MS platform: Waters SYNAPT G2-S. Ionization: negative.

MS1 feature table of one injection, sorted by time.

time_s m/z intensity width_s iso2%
84 218.8649 2.3e2 25 -
84 294.8915 2.3e2 15 -
84 245.8949 2.3e2 16 -
84 306.8601 1.3e2 7 -
84 158.9338 1.3e2 11 -
84 318.8289 1.1e2 10 -
84 514.8298 1.0e2 17 -
85 358.8378 2.4e2 13 -
85 244.8833 2.2e2 9 -
85 458.8168 1.8e2 14 -
85 166.9257 1.5e2 12 -
85 232.9162 1.4e2 12 -
85 391.8198 1.3e2 19 -
85 240.8659 1.1e2 9 -
85 385.8722 8.1e1 8 -
85 172.8776 6.9e1 11 -
86 227.8827 1.5e2 8 -
86 102.9565 1.5e2 53 -
86 352.8212 1.1e2 4 -
86 406.8021 1.1e2 9 -
86 330.8409 1.1e2 11 -
86 387.7867 1.1e2 6 -
86 334.8195 1.0e2 10 -
86 475.7708 9.8e1 10 -
87 316.8226 2.0e2 18 -
87 313.8437 2.0e2 19 -
87 265.8260 1.4e2 17 -
87 263.8377 1.0e2 11 -
88 323.8392 2.6e2 9 -
88 225.8677 1.6e2 20 -
88 200.8772 1.3e2 15 -
88 378.9125 9.5e1 8 -
89 148.8994 1.6e2 10 -
89 213.8860 1.5e2 19 -
89 290.8846 1.3e2 12 -
89 428.7912 9.9e1 8 -
89 154.8944 9.5e1 7 -
90 260.8824 2.5e2 8 -
90 276.8480 2.0e2 8 -
90 396.7830 1.9e2 9 -
90 282.8575 1.1e2 10 -
90 135.9129 1.0e2 9 -
90 262.8670 8.5e1 14 -
91 172.8813 2.7e2 3 -
91 247.8406 2.5e2 16 -
91 263.8845 1.2e2 15 -
91 324.8634 1.1e2 5 -
91 156.9553 7.6e1 8 -
92 230.9535 1.6e2 19 -
92 286.8540 1.4e2 9 -
92 356.8253 1.2e2 5 -
92 371.8363 8.1e1 15 -
92 256.9546 7.8e1 5 -
93 322.8504 1.6e2 11 -
93 341.8630 1.4e2 17 -
93 243.8616 1.3e2 5 -
93 214.8719 1.2e2 9 -
93 297.8372 1.2e2 7 -
93 444.8608 1.2e2 6 -
94 323.8349 2.5e2 19 -
94 176.8958 1.5e2 9 -
94 182.9063 8.2e1 11 -
94 188.9239 8.0e1 8 -
95 397.7991 1.3e2 10 -
95 281.8361 1.3e2 20 -
95 349.8477 1.1e2 11 -
97 282.8582 1.2e2 17 -
97 312.8144 1.1e2 10 -
97 168.8890 8.5e1 9 -
98 341.8458 2.0e2 25 -
98 309.8686 1.4e2 12 -
99 276.8485 2.3e2 7 -
99 155.9505 1.4e2 15 -
99 400.8448 1.3e2 12 -
100 166.9097 1.2e2 15 -
100 349.8536 8.4e1 8 -
101 323.8391 2.7e2 17 -
101 294.8872 2.5e2 10 -
101 291.8820 2.3e2 13 -
101 321.8586 1.7e2 11 -
101 427.8540 1.2e2 6 -
101 365.8248 1.2e2 7 -
101 489.7379 7.9e1 8 -
102 262.8549 1.4e2 8 -
102 213.8862 9.8e1 10 -
102 385.8715 8.6e1 11 -
103 180.9221 1.9e2 9 -
103 520.8470 1.8e2 19 -
103 345.8179 1.6e2 6 -
103 221.8411 1.3e2 9 -
103 440.8853 1.1e2 31 -
103 430.8641 1.1e2 14 -
103 146.9378 1.0e2 25 -
104 208.9585 2.2e2 14 -
104 326.8443 1.4e2 11 -
104 272.8837 1.3e2 7 -
104 238.8810 1.3e2 10 -
104 171.9466 1.2e2 13 -
104 390.8883 9.7e1 12 -
104 464.8349 7.0e1 9 -
105 120.9437 1.5e2 13 -
105 162.9549 1.4e2 43 -
105 520.7888 1.4e2 9 -
105 164.9438 9.5e1 10 -
105 349.8475 9.5e1 9 -
105 186.8731 7.9e1 7 -
106 182.9082 2.0e2 6 -
106 187.8807 1.9e2 10 -
106 262.8700 1.7e2 9 -
106 162.8929 1.7e2 13 -
106 265.8274 1.5e2 6 -
106 452.8042 1.5e2 19 -
106 356.8290 1.3e2 12 -
106 186.8567 1.3e2 22 -
106 256.8538 1.3e2 7 -
106 278.8765 1.3e2 10 -
106 332.8597 1.1e2 9 -
106 455.7743 8.6e1 12 -
108 238.8912 1.9e2 15 -
108 415.7912 1.4e2 16 -
108 234.9162 1.2e2 18 -
109 246.8624 2.3e2 22 -
109 150.9149 2.1e2 11 -
109 413.8031 1.9e2 21 -
109 248.9108 1.5e2 12 -
109 280.8367 1.5e2 28 -
109 345.8136 1.3e2 7 -
109 315.8230 1.1e2 11 -
110 323.8322 1.9e2 7 -
110 322.8566 1.2e2 8 -
110 398.7985 1.0e2 6 -
111 244.8859 2.1e2 20 -
111 306.8647 1.5e2 16 -
111 211.9077 1.5e2 27 -
111 268.8672 1.5e2 33 -
111 396.8457 1.3e2 24 -
111 468.8347 1.1e2 6 -
111 182.9547 1.1e2 13 -
111 406.8009 9.8e1 20 -
112 270.8321 2.5e2 9 -
112 317.8785 1.8e2 32 -
112 168.8882 1.4e2 9 -
112 272.8800 1.2e2 8 -
113 446.8454 2.4e2 14 -
113 391.8381 1.6e2 17 -
113 191.0190 1.5e2 19 -
113 324.8608 1.2e2 11 -
113 165.9020 1.2e2 35 -
113 118.9414 1.2e2 26 -
113 404.8421 9.5e1 6 -
114 184.9504 2.6e2 7 -
114 219.8434 2.1e2 12 -
114 230.9543 1.4e2 8 -
114 372.8990 1.3e2 13 -
115 180.9220 2.1e2 7 -
115 396.7877 1.6e2 11 -
115 207.9310 1.4e2 12 -
115 330.8429 1.2e2 10 -
116 247.8927 1.7e2 8 -
116 240.8722 1.5e2 16 -
116 166.8654 1.2e2 10 -
116 155.9509 9.9e1 9 -
116 214.8723 9.5e1 9 -
116 427.8532 9.1e1 7 -
117 378.9155 1.6e2 27 -
117 459.8000 6.9e1 19 -
117 312.8617 6.8e1 5 -
118 158.9781 2.4e2 28 -
118 381.8341 2.0e2 25 -
118 384.8132 1.9e2 17 -
118 390.8274 1.7e2 35 -
118 365.8815 1.5e2 10 -
118 458.8197 1.4e2 29 -
118 246.8857 1.2e2 11 -
118 240.9032 9.5e1 5 -
119 150.9165 1.8e2 8 -
119 182.9091 1.1e2 27 -
119 359.8686 1.1e2 7 -
119 177.9017 1.0e2 10 -
119 397.7949 1.0e2 11 -
119 272.8301 6.2e1 5 -
120 381.8282 2.4e2 8 -
120 322.9015 1.9e2 9 -
120 389.7689 1.7e2 9 -
120 187.0060 1.7e2 11 -
120 435.8537 1.2e2 15 -
120 316.8260 1.1e2 5 -
121 244.8801 1.7e2 13 -
121 264.8731 1.5e2 15 -
121 178.9767 1.2e2 23 -
121 465.7838 1.0e2 16 -
121 475.7753 8.9e1 30 -
121 262.8689 8.5e1 7 -
122 238.8691 2.4e2 14 -
122 250.8956 1.6e2 8 -
122 341.8441 1.4e2 8 -
122 427.8575 9.7e1 17 -
124 184.8766 2.2e2 27 -
124 289.9364 1.1e2 8 -
124 347.8076 6.7e1 8 -
125 145.9313 2.4e2 10 -
125 375.8168 1.4e2 11 -
125 166.9096 1.4e2 17 -
125 221.8416 1.4e2 12 -
125 227.8830 1.3e2 24 -
125 368.8942 1.1e2 10 -
126 356.8294 1.6e2 7 -
127 291.8821 2.5e2 7 -
127 313.8450 2.1e2 8 -
127 101.9411 1.9e2 8 -
127 162.8932 1.6e2 40 -
127 352.8217 1.2e2 8 -
127 184.9037 1.1e2 19 -
127 112.9367 1.0e2 9 -
128 407.8469 1.6e2 18 -
128 232.8762 1.6e2 12 -
129 452.8572 2.3e2 19 -
129 114.9890 2.2e2 6 -
129 240.8694 1.9e2 12 -
129 328.8662 1.6e2 10 -
129 385.8731 1.0e2 14 -
129 481.7877 7.3e1 5 -
130 219.8453 2.1e2 17 -
130 315.8251 1.3e2 17 -
130 291.8659 1.3e2 8 -
130 243.8623 1.1e2 6 -
130 155.9512 9.9e1 8 -
131 241.8825 2.4e2 19 -
131 175.9586 1.9e2 16 -
131 303.8445 1.7e2 14 -
131 310.9288 1.6e2 22 -
131 158.9343 1.5e2 7 -
131 102.9570 1.4e2 30 -
131 384.8088 1.2e2 12 -
131 359.8728 1.2e2 17 -
131 177.9023 1.1e2 10 -
131 237.9054 9.0e1 11 -
132 378.8566 1.7e2 16 -
132 178.9789 1.3e2 15 -
133 229.8721 2.1e2 7 -
133 397.8542 1.9e2 8 -
133 446.8472 1.6e2 7 -
133 150.9172 1.3e2 6 -
133 324.8611 1.3e2 17 -
133 338.8127 1.2e2 23 -
133 330.8376 1.1e2 6 -
133 136.9312 9.7e1 19 -
133 380.8263 8.9e1 5 -
133 549.7774 8.3e1 8 -
134 260.8811 2.2e2 11 -
134 459.8166 1.0e2 13 -
134 455.7779 6.9e1 5 -
135 247.8550 2.2e2 10 -
135 184.8752 2.1e2 7 -
135 191.0193 2.0e2 10 -
135 180.9227 1.4e2 12 -
136 317.8794 2.7e2 13 -
136 240.9070 1.7e2 13 -
136 146.9383 1.6e2 12 -
136 274.8221 1.0e2 5 -
137 270.8267 2.5e2 13 -
137 520.7840 1.1e2 7 -
137 270.8893 8.7e1 24 -
138 323.8526 2.2e2 40 -
138 186.9401 1.6e2 12 -
138 459.8272 1.4e2 12 -
138 391.8420 1.1e2 32 -
139 211.9069 2.3e2 22 -
139 281.8524 1.9e2 10 -
139 343.9138 1.8e2 23 -
139 248.9099 1.6e2 19 -
139 244.8780 1.3e2 20 -
139 330.8161 8.7e1 12 -
140 391.8230 1.7e2 13 -
140 452.7981 1.4e2 19 -
140 272.8801 1.3e2 6 -
140 374.8532 9.4e1 8 -
141 309.8681 1.3e2 12 -
141 291.8632 1.1e2 14 -
141 166.8666 8.9e1 12 -
142 384.8139 2.7e2 8 -
142 210.9517 2.6e2 17 -
142 196.8849 2.0e2 34 -
142 459.8110 1.6e2 9 -
142 246.8577 1.6e2 6 -
142 182.9071 1.2e2 5 -
142 165.9023 1.2e2 8 -
142 430.8638 7.7e1 9 -
144 358.8408 1.6e2 13 -
144 282.8600 1.3e2 11 -
144 238.8872 1.2e2 11 -
144 341.8645 1.1e2 21 -
144 134.8936 9.8e1 12 -
144 306.9135 8.9e1 9 -
144 338.8261 6.7e1 11 -
145 235.9277 2.5e2 10 -
145 245.8941 2.1e2 14 -
145 324.8420 1.5e2 10 -
146 343.9169 1.8e2 8 -
146 264.8757 1.6e2 15 -
146 397.8613 1.6e2 10 -
146 413.8066 1.2e2 4 -
146 254.9282 1.1e2 9 -
146 444.8637 9.1e1 19 -
146 136.8922 8.6e1 7 -
147 210.9492 2.7e2 32 -
147 176.8999 1.8e2 4 -
147 458.8191 1.3e2 11 -
147 424.8163 1.0e2 23 -
147 462.8171 6.1e1 12 -
148 281.8510 2.6e2 7 -
148 244.8863 1.6e2 6 -
148 375.8153 1.4e2 13 -
148 341.8509 1.4e2 12 -
148 359.8690 1.3e2 17 -
148 187.8807 1.2e2 17 -
148 316.8286 1.1e2 11 -
148 154.8956 8.7e1 9 -
149 238.8708 2.4e2 20 -
149 452.8596 2.1e2 41 -
149 270.8288 1.6e2 15 -
149 336.8549 1.1e2 11 -
149 306.8675 9.8e1 6 -
150 514.8342 1.3e2 7 -
150 356.8292 1.3e2 31 -
150 120.9381 7.5e1 7 -
151 196.8887 1.4e2 19 -
151 320.8831 8.0e1 14 -
152 446.8472 2.3e2 8 -
152 248.9111 2.2e2 10 -
152 200.8819 2.0e2 5 -
152 117.9282 1.8e2 13 -
152 206.9739 1.8e2 9 -
152 375.8222 1.2e2 11 -
152 278.9094 1.2e2 5 -
152 230.9557 9.1e1 13 -
153 268.8675 1.9e2 18 -
153 306.8575 1.6e2 13 -
153 282.8564 1.1e2 6 -
153 246.8854 1.1e2 10 -
153 459.8211 1.1e2 8 -
153 440.8854 1.0e2 8 -
153 440.8135 9.5e1 7 -
154 294.8869 2.1e2 9 -
154 278.8802 1.4e2 14 -
154 396.8480 1.2e2 24 -
154 309.8696 1.1e2 20 -
154 166.9112 6.5e1 8 -
154 491.7950 6.4e1 8 -
155 310.8790 2.1e2 8 -
155 182.9530 1.4e2 5 -
156 185.8845 2.2e2 14 -
156 280.8403 2.1e2 8 -
156 338.8188 1.6e2 16 -
156 396.7881 1.4e2 25 -
156 248.9597 1.4e2 34 -
156 245.8755 1.4e2 19 -
156 148.8998 1.2e2 22 -
156 182.9086 1.2e2 20 -
157 238.8904 1.7e2 32 -
157 240.8703 1.6e2 7 -
157 458.8197 1.2e2 13 -
157 177.9029 1.1e2 11 -
157 169.9147 8.3e1 5 -
157 201.8800 7.8e1 6 -
158 216.9066 2.1e2 8 -
158 332.8588 1.6e2 13 -
158 114.9889 1.5e2 30 -
158 275.9029 7.2e1 17 -
159 180.9226 1.9e2 5 -
159 345.8165 1.9e2 14 -
159 225.8692 1.7e2 9 -
159 290.8864 1.4e2 22 -
159 378.8621 8.5e1 12 -
160 372.8986 1.3e2 15 -
160 264.8713 1.2e2 9 -
160 262.8691 1.2e2 9 -
160 330.8396 1.1e2 16 -
160 102.9496 9.7e1 9 -
160 375.8441 7.7e1 11 -
161 136.9324 1.6e2 19 -
161 149.0092 1.4e2 52 -
161 324.8407 9.8e1 10 -
161 435.8514 9.3e1 14 -
161 202.9084 8.2e1 8 -
161 352.8555 8.1e1 8 -
162 323.8508 1.9e2 12 -
162 444.8618 1.5e2 9 -
162 387.7895 1.3e2 7 -
162 120.9453 1.2e2 25 -
162 417.8455 1.0e2 10 -
164 211.9069 1.8e2 12 -
164 240.9085 1.2e2 6 -
164 320.8856 9.8e1 6 -
164 374.8038 9.8e1 13 -
164 272.8816 9.6e1 7 -
164 172.8812 8.8e1 10 -
165 227.8835 1.5e2 26 -
165 208.9878 9.1e1 12 -
166 167.9177 2.1e2 15 -
